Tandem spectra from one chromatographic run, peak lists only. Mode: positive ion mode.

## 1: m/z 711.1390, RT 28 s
intense | 367.0644,622.0287
moderate | 368.0662,623.0356
faint | 139.0381,153.0128,349.0534,365.1044

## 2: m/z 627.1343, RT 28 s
intense | 139.0385,624.0358
moderate | 140.0415,163.0384,325.0896,542.0088,623.0309,625.0372
faint | 164.0421,175.1101,179.0314,217.0497,245.0433,257.0440,259.0577,262.0468,273.0365,275.0531,407.0753,425.0808,477.9890,591.1113,622.0217

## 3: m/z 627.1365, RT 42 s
intense | 139.0385,624.0332
moderate | 163.0386,625.0376
faint | 140.0407,151.0386,259.0609,287.0522,303.0482,478.0022,542.0087,560.0206,609.1281,623.0317

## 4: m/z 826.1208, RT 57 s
intense | 622.0288
moderate | 188.0706,205.0974,623.0242

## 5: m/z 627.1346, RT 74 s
intense | 624.0336
moderate | 139.0382,542.0109,623.0314,625.0377
faint | 163.0364,478.9953,622.0245

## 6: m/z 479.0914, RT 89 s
intense | 139.0388
moderate | 140.0421,243.0186,261.0261,363.0387,381.0487
faint | 163.0383,181.0494,206.9960,225.0064,345.0276,364.0431,393.0504

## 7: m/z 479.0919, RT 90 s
intense | 139.0387
moderate | 225.0055,243.0163,261.0262,363.0373
faint | 140.0431,163.0389,206.9976,231.0181,319.0121,345.0271,364.0433,381.0515

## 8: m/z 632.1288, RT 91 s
intense | 139.0388,307.0811,329.0642
moderate | 181.0499,289.0719,326.0565,330.0647,335.0611,345.0283,363.0392,381.0505,393.0519
faint | 140.0420,151.0385,169.0490,243.0151,251.0367,344.0674,347.0726,364.0416,531.0825

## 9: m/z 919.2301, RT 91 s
intense | 139.0384,307.0809
moderate | 151.0388,169.0491,181.0492,308.0854
faint | 140.0418,289.0705,309.0836

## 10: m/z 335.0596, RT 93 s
intense | 147.0435
moderate | 119.0490,139.0385

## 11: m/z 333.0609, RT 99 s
intense | 153.0186,163.0396
moderate | 181.0474
faint | 139.0411,151.0388

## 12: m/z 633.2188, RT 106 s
intense | 139.0386,291.0864
moderate | 123.0436,165.0553,207.0656,292.0904
faint | 131.0484,140.0413,147.0447,273.0727

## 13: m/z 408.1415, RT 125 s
intense | 217.0691,232.0727,241.0767,320.1058
moderate | 153.0411,166.0444,175.0495,194.0787,195.0873,196.0481,204.0607,223.0643,235.0811,269.0554,273.0535,287.0657
faint | 135.0321,138.0656,144.0394,195.0593,201.0748,210.0779,214.0641,237.0277,251.0475

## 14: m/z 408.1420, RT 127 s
intense | 217.0695,232.0715,241.0770,320.1070
moderate | 144.0367,153.0414,166.0446,175.0499,194.0786,195.0569,195.0868,204.0625,210.0776,223.0665,235.0800,269.0552,287.0657
faint | 138.0658,149.0818,196.0460,233.0733,255.0390,273.0513

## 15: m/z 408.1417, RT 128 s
intense | 217.0694,232.0720,241.0766
moderate | 144.0364,153.0415,166.0452,175.0493,194.0793,195.0857,204.0622,210.0768,223.0666,235.0791,269.0557,273.0528,287.0661,320.1061
faint | 138.0652,149.0816,195.0579,196.0498,201.0715,251.0448,255.0388

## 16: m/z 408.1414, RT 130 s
intense | 217.0689,232.0717,241.0761
moderate | 144.0366,153.0416,166.0447,175.0500,194.0786,195.0872,204.0615,210.0755,223.0663,235.0794,269.0558,273.0503,287.0652,320.1065
faint | 135.0309,138.0658,149.0818,195.0575,196.0485,251.0441,255.0378

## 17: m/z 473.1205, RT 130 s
intense | 84.9601,297.0495,315.0609
moderate | 102.9699,163.0382,195.0871,279.0393,316.0650
faint | 232.0746,269.0547,283.0601,295.0332,298.0541,301.0741

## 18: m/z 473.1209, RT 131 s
intense | 84.9604,297.0515,315.0609
moderate | 102.9698,163.0389,195.0873,279.0417,298.0551,316.0642
faint | 120.9796,317.0544

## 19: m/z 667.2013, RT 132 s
intense | 297.0508,315.0605
moderate | 279.0406,316.0645
faint | 298.0510,473.1173

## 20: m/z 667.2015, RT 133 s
intense | 297.0501,315.0610
moderate | 84.9603,279.0391,298.0535,316.0621
faint | 195.0882,473.1212

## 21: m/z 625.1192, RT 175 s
intense | 622.0290
moderate | 540.0070,623.0320
faint | 139.0388,477.9897,558.0168

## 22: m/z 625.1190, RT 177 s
intense | 622.0287
moderate | 540.0056,623.0319
faint | 139.0384,477.9888,558.0179

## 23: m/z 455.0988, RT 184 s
intense | 139.0379
moderate | 140.0419,197.0126,209.0121,227.0225,347.0457,365.0540
faint | 123.0443,243.0411,245.0334,291.0846,303.0524,329.0305,343.0439

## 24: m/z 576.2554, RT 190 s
intense | 205.0490,250.1074
moderate | 177.0537,251.1105,262.1052,384.1433
faint | 123.0421,139.0383,311.0934,339.0851,385.1473,402.1557

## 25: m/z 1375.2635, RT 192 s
intense | 139.0388,289.0704,459.0926
moderate | 151.0386,307.0811,460.0949
faint | 140.0420,153.0177,290.0743

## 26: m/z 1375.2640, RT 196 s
intense | 139.0388
moderate | 151.0379,153.0185,163.0380,275.0562,277.0719,287.0559,289.0708,333.0612,437.0859,455.0908,459.0947,467.0948,575.1179,607.1082,619.1104
faint | 140.0395,154.0222,290.0747,307.0807,331.0432,425.0938,427.1062,449.0878,460.0936,576.1255,593.1180

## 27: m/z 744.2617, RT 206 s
intense | 139.0383,250.1069,262.1077
moderate | 153.0168,163.0413,177.0560,205.0489,251.1100,327.0867,400.1407,570.1575
faint | 123.0438,217.0488,229.0475,263.1089,401.1488,425.0879,571.1572

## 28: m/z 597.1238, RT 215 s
intense | 139.0391
moderate | 140.0423,153.0182,163.0392,313.0684
faint | 271.0582,303.0516,314.0727,329.0673,337.0704,378.0781,379.0739,381.0567,395.0754,409.0671,427.0689,449.1104

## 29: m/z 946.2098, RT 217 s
intense | 139.0387
moderate | 151.0385,167.0336,289.0708
faint | 140.0424,473.1070

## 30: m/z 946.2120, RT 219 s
intense | 139.0390
moderate | 151.0380,167.0327,289.0723
faint | 140.0408,153.0178,205.0502,290.0719

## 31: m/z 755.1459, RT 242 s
intense | 139.0389,365.0641
moderate | 153.0172,163.0386,229.0501,261.0392,273.0373,366.0747,367.0799,393.0614,435.0928
faint | 140.0423,181.0518,255.0297,309.0378,333.0628,411.0667

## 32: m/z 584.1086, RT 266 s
intense | 139.0384
moderate | 140.0413,427.1034,465.0475,483.0585,501.0686
faint | 363.0379,428.1081,484.0618,565.1362

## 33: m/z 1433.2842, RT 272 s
intense | 139.0388,409.0924,579.1132
moderate | 153.0178,163.0383,277.0699,283.0604,333.0604,379.0813,391.0813,410.0956,441.0816,529.1144,547.1239,561.1031,580.1168,717.1450
faint | 140.0423,151.0381,259.0599,380.0850,421.0913,427.1019,530.1162,548.1263,549.1050,581.1202,699.1357

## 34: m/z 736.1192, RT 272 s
intense | 139.0388
moderate | 140.0435,147.0434,153.0197,241.0866,409.0907,465.0500,483.0598,601.0925,603.0781,617.0598
faint | 283.0573,287.0555,347.0479,479.0311,484.0626,547.1287,575.0868,579.1068,602.1030,604.0802,621.0838,635.0772,636.0916

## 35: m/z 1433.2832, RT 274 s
intense | 139.0385,409.0923,579.1136
moderate | 140.0429,153.0180,163.0385,277.0703,283.0587,333.0607,379.0810,391.0815,410.0965,441.0825,529.1143,547.1233,561.1017,580.1178
faint | 151.0395,259.0612,271.0612,380.0880,397.0933,403.0848,421.0917,427.1044,581.1183,699.1310,717.1461

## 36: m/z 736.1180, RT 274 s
intense | 139.0386,147.0430,601.0926
moderate | 153.0181,287.0538,309.0981,483.0549,603.0731,617.0559
faint | 140.0406,163.0341,241.0840,291.0853,409.0893,433.1128,465.0488,479.0353,602.0986,621.1050

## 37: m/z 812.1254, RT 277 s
intense | 139.0393,153.0169
moderate | 163.0385,391.0823,603.0797,617.0594
faint | 379.0764,409.0885,461.0075,465.0477,483.0658,495.0618,529.1165,618.0685,635.0659,755.0965,773.0930,787.0821

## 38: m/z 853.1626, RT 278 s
intense | 123.0444,139.0384,273.0750
moderate | 151.0393,153.0158,163.0391,261.0401,411.0761
faint | 235.1272,273.0414,274.0772,333.0563,365.0622,393.0549,545.1014

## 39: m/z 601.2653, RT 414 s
intense | 601.2633
moderate | 339.2900,599.4075
faint | 121.0997,135.1208,507.3445

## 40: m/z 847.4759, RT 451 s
intense | 845.5018,847.4667
moderate | 313.2743
faint | 184.0724,273.1925,347.2191,349.2424,365.2343,535.2841,551.2811,585.4559,843.4874

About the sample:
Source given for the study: food metagenome
Mass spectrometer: maXis
Study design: A reference collection of about 3500 food and beverage samples from the Global FoodOmics Project, analysed by untargeted LC-MS/MS to support a food-specific spectral search tool. The runs are not arranged as a controlled experiment with comparison groups.
Extract: ethanol
Material: food and beverage
Method: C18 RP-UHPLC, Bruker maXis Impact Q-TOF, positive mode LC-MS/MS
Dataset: Global Foodomics dataset 3500
